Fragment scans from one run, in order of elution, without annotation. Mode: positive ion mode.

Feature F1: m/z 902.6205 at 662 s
679.459; 3
737.500; 4
795.538; 3
902.619; 100

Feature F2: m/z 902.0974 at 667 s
87.044; 2
203.129; 2
417.249; 2
475.290; 2
533.325; 4
591.377; 3
649.401; 2
737.494; 2
765.501; 4
823.544; 3
881.579; 2
902.099; 100

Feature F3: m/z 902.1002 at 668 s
200.123; 3
533.333; 3
591.377; 3
649.419; 4
707.466; 2
708.462; 2
881.595; 2
900.111; 2
902.097; 100

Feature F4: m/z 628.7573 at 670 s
389.251; 5
505.332; 4
628.761; 100

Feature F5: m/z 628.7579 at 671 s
389.250; 3
467.312; 3
467.808; 2
505.331; 4
626.032; 2
628.758; 100

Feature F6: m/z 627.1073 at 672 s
467.815; 5
477.989; 4
505.329; 4
542.012; 6
560.020; 4
585.527; 4
621.428; 4
622.020; 6
623.038; 9
623.385; 4
624.033; 100
624.379; 10
625.036; 14

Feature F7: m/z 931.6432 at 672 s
563.384; 4
564.378; 3
621.417; 3
795.538; 5
931.642; 100

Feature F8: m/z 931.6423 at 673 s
117.091; 4
186.125; 4
215.146; 3
233.182; 3
737.461; 3
931.642; 100

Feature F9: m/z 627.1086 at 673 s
459.987; 4
477.988; 4
540.011; 4
541.004; 4
542.012; 8
560.017; 4
563.368; 4
621.420; 5
623.029; 9
623.359; 4
624.034; 100
624.378; 6
625.031; 14
625.300; 3
625.385; 5

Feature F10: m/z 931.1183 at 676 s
87.044; 4
99.080; 3
117.092; 2
157.126; 3
417.243; 4
475.287; 4
533.341; 3
591.372; 2
649.428; 2
765.482; 2
795.538; 3
823.535; 2
931.121; 100

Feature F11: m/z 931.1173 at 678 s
200.121; 3
417.244; 2
475.301; 2
533.330; 3
591.379; 5
650.413; 3
707.450; 3
765.503; 2
823.532; 2
928.142; 2
928.640; 3
929.142; 2
931.118; 100

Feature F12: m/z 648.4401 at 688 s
244.169; 2
264.270; 4
380.243; 3
389.256; 2
409.263; 2
447.294; 3
467.303; 2
475.292; 1
496.316; 1
505.335; 2
545.369; 1
621.409; 2
626.419; 1
632.080; 3
632.430; 2
632.763; 1
648.440; 100

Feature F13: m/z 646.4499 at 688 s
87.041; 50
264.271; 100
331.214; 51
342.216; 55
371.242; 51
389.254; 53
409.262; 58
447.293; 89
467.814; 52
496.325; 57
563.381; 61
591.353; 51
621.414; 86
632.086; 94
632.423; 68
632.754; 53

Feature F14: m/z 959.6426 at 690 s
99.079; 3
115.072; 3
533.335; 4
649.423; 4
707.450; 6
708.459; 3
881.596; 3
957.152; 5
957.656; 4
959.638; 100

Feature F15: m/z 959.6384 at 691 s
87.045; 3
115.078; 2
475.290; 4
591.372; 3
649.413; 3
707.457; 3
765.502; 3
795.527; 3
957.150; 4
957.648; 3
959.636; 100

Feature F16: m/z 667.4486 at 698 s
651.434; 5
667.448; 100

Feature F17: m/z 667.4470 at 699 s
117.091; 5
651.430; 6
652.100; 2
652.436; 4
667.448; 100

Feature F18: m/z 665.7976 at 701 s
136.062; 45
417.240; 68
423.265; 81
452.278; 75
467.303; 46
475.290; 75
533.341; 100
649.416; 59
651.442; 62
651.766; 57
652.113; 60
652.447; 51

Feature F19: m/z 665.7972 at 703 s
175.136; 31
389.253; 49
394.252; 45
409.273; 38
417.247; 38
423.265; 100
438.290; 43
438.786; 43
447.290; 53
467.306; 32
475.287; 62
505.327; 32
510.327; 36
525.347; 35
651.444; 73
651.768; 33
652.105; 35

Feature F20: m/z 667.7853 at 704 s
117.092; 2
158.967; 1
175.131; 1
226.954; 2
233.176; 2
394.239; 1
409.768; 1
437.285; 1
447.289; 2
452.289; 2
467.818; 1
475.278; 2
510.334; 1
563.379; 1
621.412; 1
651.435; 2
651.778; 2
652.110; 2
667.786; 100

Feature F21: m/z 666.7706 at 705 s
81.031; 3
389.251; 4
409.272; 4
423.265; 4
438.296; 5
447.287; 7
467.309; 5
467.808; 3
563.369; 5
597.398; 3
621.423; 5
649.411; 3
651.771; 6
652.102; 6
666.773; 100

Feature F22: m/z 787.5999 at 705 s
187.037; 100
188.041; 6
205.046; 4
623.551; 9
785.511; 15
786.013; 21
787.599; 69

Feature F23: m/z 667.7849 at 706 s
87.043; 2
226.955; 1
255.155; 1
313.194; 2
389.250; 3
409.766; 1
417.232; 1
438.280; 1
438.787; 1
447.287; 2
467.814; 1
475.307; 1
505.330; 1
525.348; 1
563.382; 1
621.417; 1
649.413; 1
651.438; 2
651.767; 3
667.787; 100

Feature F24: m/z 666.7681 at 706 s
215.152; 5
409.268; 6
447.292; 10
505.338; 9
621.421; 5
652.097; 6
663.463; 5
664.466; 5
666.769; 100

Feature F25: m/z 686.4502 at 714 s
423.259; 5
467.323; 4
475.293; 3
510.315; 3
568.361; 3
671.114; 4
671.456; 3
671.779; 3
683.441; 5
684.449; 3
686.450; 100

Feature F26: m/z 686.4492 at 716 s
417.244; 3
481.307; 4
597.387; 2
670.772; 3
671.109; 14
671.448; 3
684.441; 3
686.453; 100

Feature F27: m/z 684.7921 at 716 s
359.201; 37
510.324; 33
670.776; 51
671.109; 100
671.456; 34
671.778; 53

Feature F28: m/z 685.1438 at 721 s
351.224; 66
438.288; 100
447.284; 61
496.829; 49
554.369; 52
621.421; 60
670.784; 61
671.110; 68
682.407; 54
682.573; 49

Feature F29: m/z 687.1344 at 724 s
342.721; 2
438.290; 2
447.293; 2
467.309; 3
496.323; 3
496.828; 2
621.413; 2
685.438; 9
685.521; 2
685.586; 2
687.135; 100

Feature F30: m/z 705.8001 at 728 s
226.951; 4
539.350; 4
686.800; 8
687.137; 11
690.130; 7
690.462; 6
705.799; 100

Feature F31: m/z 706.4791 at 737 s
452.276; 5
467.310; 6
475.282; 5
669.939; 4
690.135; 5
690.464; 6
690.793; 6
706.482; 100

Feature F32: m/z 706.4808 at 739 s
380.748; 3
438.291; 5
481.303; 3
496.332; 3
679.460; 4
690.141; 3
704.622; 4
706.482; 100

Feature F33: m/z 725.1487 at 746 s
176.065; 6
597.477; 7
598.504; 6
685.432; 13
706.156; 8
706.482; 10
706.826; 11
709.481; 6
709.820; 12
710.147; 5
723.479; 6
725.143; 100

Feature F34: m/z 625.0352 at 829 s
477.989; 3
540.006; 10
558.017; 3
622.029; 100
623.031; 17

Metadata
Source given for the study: food metagenome
Instrument: maXis
Study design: Demo dataset of untargeted metabolomics of food and stool samples extracted in ethanol following FoodOmics protocols.
Extract: ethanol
Method: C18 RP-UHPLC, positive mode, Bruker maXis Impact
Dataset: Metabolomics2018 demo data
Keywords: food, stool, GFOP
Accession: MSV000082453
